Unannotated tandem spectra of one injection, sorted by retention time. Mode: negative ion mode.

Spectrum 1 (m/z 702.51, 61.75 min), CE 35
strong (>30%): 267.21
medium (5-30%): 255.23 268.19 452.17 453.27
weak (<5%): 256.20 434.26 446.24 599.28 633.93 643.61 654.86 655.59 656.32 657.28 683.74

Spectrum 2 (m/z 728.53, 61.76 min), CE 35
strong (>30%): 267.14 281.18
medium (5-30%): 268.27 282.19 478.33 479.26 659.12 660.28 709.89
weak (<5%): 253.11 295.24 446.07 460.37 464.15 591.38 592.57 661.22 667.36 668.06 680.15 681.06 682.00 708.54

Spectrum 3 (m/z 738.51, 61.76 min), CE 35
strong (>30%): 279.17
medium (5-30%): 280.27 476.09
weak (<5%): 458.34 477.21 479.08 668.23 676.24 690.55 691.58 692.47 700.93 705.35 706.28 718.28 719.16 720.25 721.35

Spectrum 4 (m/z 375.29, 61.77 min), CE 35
strong (>30%): 328.98 330.52 342.23
medium (5-30%): 149.03 180.90 188.88 200.18 213.07 231.79 232.98 234.23 239.00 241.93 247.14 257.00 283.72 289.18 289.92 290.73 301.63 305.23 306.95 311.00 316.82 317.69 319.24 328.14 331.71 332.98 354.87 357.16 359.04 359.91
weak (<5%): 112.90 230.41 343.55

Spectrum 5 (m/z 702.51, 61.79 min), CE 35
strong (>30%): 267.16
medium (5-30%): 255.29 268.15 452.28
weak (<5%): 256.23 306.00 453.24 464.27 599.37 655.04 684.48

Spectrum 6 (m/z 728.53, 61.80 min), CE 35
strong (>30%): 267.17 281.18
medium (5-30%): 268.18 282.14 478.20 659.15 660.35 710.00
weak (<5%): 253.06 295.15 464.26 479.22 565.30 592.82 661.36 667.67 668.29 669.30 680.50 682.58 687.58 709.28

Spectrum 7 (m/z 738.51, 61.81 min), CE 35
strong (>30%): 279.19
medium (5-30%): 280.25 476.28
weak (<5%): 458.02 477.26 669.99 676.57 690.51 718.46 719.27

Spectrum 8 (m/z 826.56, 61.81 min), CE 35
strong (>30%): 766.35 767.34
medium (5-30%): 764.24 765.26
weak (<5%): 279.20 756.48 778.10 779.32 780.44 781.55 806.39 807.55 808.35

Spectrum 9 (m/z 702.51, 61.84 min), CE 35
strong (>30%): 267.18
medium (5-30%): 255.24 268.26 452.15
weak (<5%): 256.24 306.11 307.27 434.21 453.20 464.10 599.43 654.75

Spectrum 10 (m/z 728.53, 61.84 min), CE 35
strong (>30%): 267.23 281.19
medium (5-30%): 268.26 282.25 478.22 479.22 659.20 660.25 710.21
weak (<5%): 253.09 295.20 464.25 493.04 592.40 661.30 667.26 668.15 680.84 682.88 684.67 709.57

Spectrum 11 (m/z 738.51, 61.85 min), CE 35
strong (>30%): 279.17
medium (5-30%): 280.28 476.15
weak (<5%): 458.12 477.19 670.77 676.40 690.06 691.27 692.25 693.20 705.34 718.99

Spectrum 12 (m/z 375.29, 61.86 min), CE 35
strong (>30%): 309.89 328.81 329.86 331.01 357.99 358.94
medium (5-30%): 132.01 153.76 204.24 229.05 234.93 240.76 272.13 275.12 285.25 287.22 289.78 295.54 302.29 306.15 306.97 308.43 314.14 315.04 316.41 327.34 331.88 332.70 333.86 342.29 355.02 356.16 356.93 359.91 375.48
weak (<5%): 232.59

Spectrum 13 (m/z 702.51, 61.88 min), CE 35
strong (>30%): 267.14
medium (5-30%): 255.19 256.24 268.18 452.17
weak (<5%): 306.06 434.20 453.29 460.81 599.26 654.68 683.19 684.75

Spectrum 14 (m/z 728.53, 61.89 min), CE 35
strong (>30%): 267.17 281.23
medium (5-30%): 268.27 282.19 478.22 659.21 660.22
weak (<5%): 253.24 295.37 446.30 464.18 479.36 661.33 667.14 668.08 680.54 681.62 682.93 685.03 709.61 710.24

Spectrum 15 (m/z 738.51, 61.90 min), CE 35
strong (>30%): 279.19
medium (5-30%): 280.18 476.20
weak (<5%): 477.16 673.09 676.39 677.10 679.35 692.62 694.99 720.42

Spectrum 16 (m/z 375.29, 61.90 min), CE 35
strong (>30%): 290.83 329.69 330.81 357.22 375.23
medium (5-30%): 132.80 147.10 225.28 230.94 233.15 275.12 283.26 295.19 298.11 298.93 306.06 307.10 311.00 311.92 314.38 317.22 317.98 327.63 328.72 342.27 343.22 348.84 356.15 357.99 358.99
weak (<5%): 241.04 255.14 285.05 310.09 316.24 338.86

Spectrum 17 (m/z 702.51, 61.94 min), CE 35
strong (>30%): 267.13
medium (5-30%): 255.12 268.25 452.25
weak (<5%): 256.25 306.17 434.32 453.24 464.45 599.27 632.85 654.73 657.11 684.41

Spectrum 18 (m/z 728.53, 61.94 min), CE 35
strong (>30%): 267.19 281.22
medium (5-30%): 268.25 282.19 478.14 479.09 659.17 660.22 710.17
weak (<5%): 233.70 253.28 295.24 460.32 464.10 465.18 567.29 592.71 667.20 668.07 680.83 682.01 709.49

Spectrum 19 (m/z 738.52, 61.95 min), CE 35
strong (>30%): 279.22
medium (5-30%): 280.24 476.22
weak (<5%): 261.29 458.16 477.27 630.91 668.96 669.69 670.74 676.14 677.16 678.80 695.09 719.08 721.07

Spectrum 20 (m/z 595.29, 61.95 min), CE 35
strong (>30%): 223.03 240.97 279.16 315.09
medium (5-30%): 277.16 316.03 333.06 413.17 415.11 451.90 452.93 526.88 533.20 534.18 536.10 546.94 549.05
weak (<5%): 207.01 280.26 304.12 322.96 503.23 505.78 525.21 526.08 527.85 528.81 531.08 534.89 535.49 541.08 547.92 549.92 571.85 575.25 578.31

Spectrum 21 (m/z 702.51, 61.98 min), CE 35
strong (>30%): 267.19
medium (5-30%): 255.29 268.28 452.07
weak (<5%): 256.25 434.34 447.39 453.17 464.08 599.27 634.19 654.61 655.39 656.07 657.31 682.34 683.35 685.33

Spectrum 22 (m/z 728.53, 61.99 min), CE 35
strong (>30%): 267.18 281.19
medium (5-30%): 268.29 282.21 478.26 659.12 660.32 710.19
weak (<5%): 295.16 464.27 465.15 479.19 565.24 590.77 591.97 650.91 667.27 668.12 679.94 680.92 681.71 682.59 683.31 709.47

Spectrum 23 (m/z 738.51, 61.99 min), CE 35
strong (>30%): 279.21
medium (5-30%): 280.31 476.11
weak (<5%): 366.95 458.02 477.10 615.02 630.98 668.84 676.29 677.16 678.25 690.74 691.75 692.97 718.27 719.23

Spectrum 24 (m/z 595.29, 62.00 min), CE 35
strong (>30%): 223.01 241.05 315.01
medium (5-30%): 279.36 280.25 333.14 452.88 526.20 526.95 533.38 534.30 535.78 578.26
weak (<5%): 242.04 258.98 277.25 305.27 307.16 316.04 358.33 413.08 415.11 433.19 449.27 460.07 514.26 515.12 527.82 531.02 547.89 548.96 564.81 575.40 577.05 581.41 586.22

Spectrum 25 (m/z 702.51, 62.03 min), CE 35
strong (>30%): 267.10
medium (5-30%): 255.16 268.18 452.24
weak (<5%): 256.16 434.15 446.26 453.22 464.36 599.48 634.83 657.11 683.48

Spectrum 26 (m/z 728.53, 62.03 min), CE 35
strong (>30%): 267.16 281.18
medium (5-30%): 268.28 282.17 478.24 659.21 660.25
weak (<5%): 253.09 295.22 446.15 460.22 464.32 479.18 565.37 590.60 667.33 668.10 680.04 680.88 681.80 682.74 685.27 708.51 709.59 710.29

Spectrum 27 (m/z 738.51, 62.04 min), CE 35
strong (>30%): 279.23
medium (5-30%): 280.18 476.21
weak (<5%): 477.18 504.33 600.48 630.79 668.32 676.29 677.38 690.77 691.93 693.18 718.06

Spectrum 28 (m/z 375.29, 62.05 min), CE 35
strong (>30%): 309.77 328.28 329.27 330.87
medium (5-30%): 197.78 233.04 234.11 243.53 257.09 279.85 290.87 305.93 307.00 307.90 312.80 315.05 317.08 330.17 331.75 332.87 343.02 356.35 357.23 359.17 359.77 375.07
weak (<5%): 123.87 164.79 227.03 230.30 231.56 240.34 310.85 315.85 344.94 346.09

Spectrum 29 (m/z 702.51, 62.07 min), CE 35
strong (>30%): 255.22 267.19
medium (5-30%): 268.21 452.14
weak (<5%): 256.35 434.31 453.30 460.41 464.32 599.38 632.86 634.60 642.77 655.37 656.29 657.10 687.72

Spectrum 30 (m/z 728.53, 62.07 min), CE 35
strong (>30%): 267.13 281.18
medium (5-30%): 268.19 282.17 478.27 659.20 660.09 668.20 709.96
weak (<5%): 253.07 295.18 460.20 464.16 465.03 479.25 565.25 567.43 592.25 599.50 667.39 680.82 681.56 682.38 691.41

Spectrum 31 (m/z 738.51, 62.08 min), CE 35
strong (>30%): 279.19
medium (5-30%): 280.29 476.06
weak (<5%): 458.22 459.24 477.16 672.95 676.32 677.39 690.76 691.95

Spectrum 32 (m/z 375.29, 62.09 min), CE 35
strong (>30%): 290.89 307.05 316.84 328.95 329.79 330.78 332.10 357.26
medium (5-30%): 168.99 233.07 234.07 236.90 240.69 246.54 269.99 289.11 289.89 298.32 303.50 305.72 309.03 309.79 311.04 313.27 326.81 327.93 332.85 338.95 341.11 347.07 348.66 355.22 356.01 358.04 373.59 375.16

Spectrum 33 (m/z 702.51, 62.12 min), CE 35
strong (>30%): 255.16 267.16
medium (5-30%): 268.27 452.17
weak (<5%): 256.31 434.26 445.90 453.24 464.28 599.34 655.02 656.50 685.25

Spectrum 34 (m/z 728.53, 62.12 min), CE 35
strong (>30%): 267.19 281.28
medium (5-30%): 268.24 478.19 659.21 709.94
weak (<5%): 253.31 282.34 295.28 447.29 460.33 464.14 465.22 479.23 524.94 565.37 591.13 593.15 660.29 661.13 667.09 668.04 681.72 711.09

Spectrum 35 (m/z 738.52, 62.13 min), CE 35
strong (>30%): 279.16
medium (5-30%): 280.21 476.28
weak (<5%): 458.21 477.28 501.81 670.05 673.20 676.33 677.42 678.41 692.95 718.43 720.18

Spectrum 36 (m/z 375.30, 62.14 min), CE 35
strong (>30%): 328.38 329.05 329.93 330.88
medium (5-30%): 233.12 245.36 255.19 260.85 288.79 290.72 293.40 305.89 314.95 316.04 331.97 338.26 346.25 355.66 356.81 357.72 359.07 361.31 375.18
weak (<5%): 133.21 234.68 238.79 256.85 282.92 286.12 296.00 303.33 307.87 309.99 311.09 311.75 318.99

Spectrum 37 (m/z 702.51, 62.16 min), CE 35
strong (>30%): 255.20 267.20
medium (5-30%): 268.19 452.18
weak (<5%): 256.28 306.03 434.19 446.03 453.17 460.70 464.29 599.38 642.99 655.11 655.98 657.06 683.21

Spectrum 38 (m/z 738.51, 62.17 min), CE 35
strong (>30%): 279.19
medium (5-30%): 280.24 476.16
weak (<5%): 449.36 458.19 477.23 504.09 640.99 669.40 692.49 720.20

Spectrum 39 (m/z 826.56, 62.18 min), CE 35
strong (>30%): 764.29 765.64 766.36 767.34
weak (<5%): 279.18 776.02 778.41 779.31 780.20 794.29 807.59

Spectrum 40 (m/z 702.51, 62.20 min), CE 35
strong (>30%): 267.16
medium (5-30%): 255.18 268.28 452.15
weak (<5%): 256.16 306.08 452.95 464.15 599.36 654.79 683.36

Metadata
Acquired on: Thermo Scientific LTQ FT
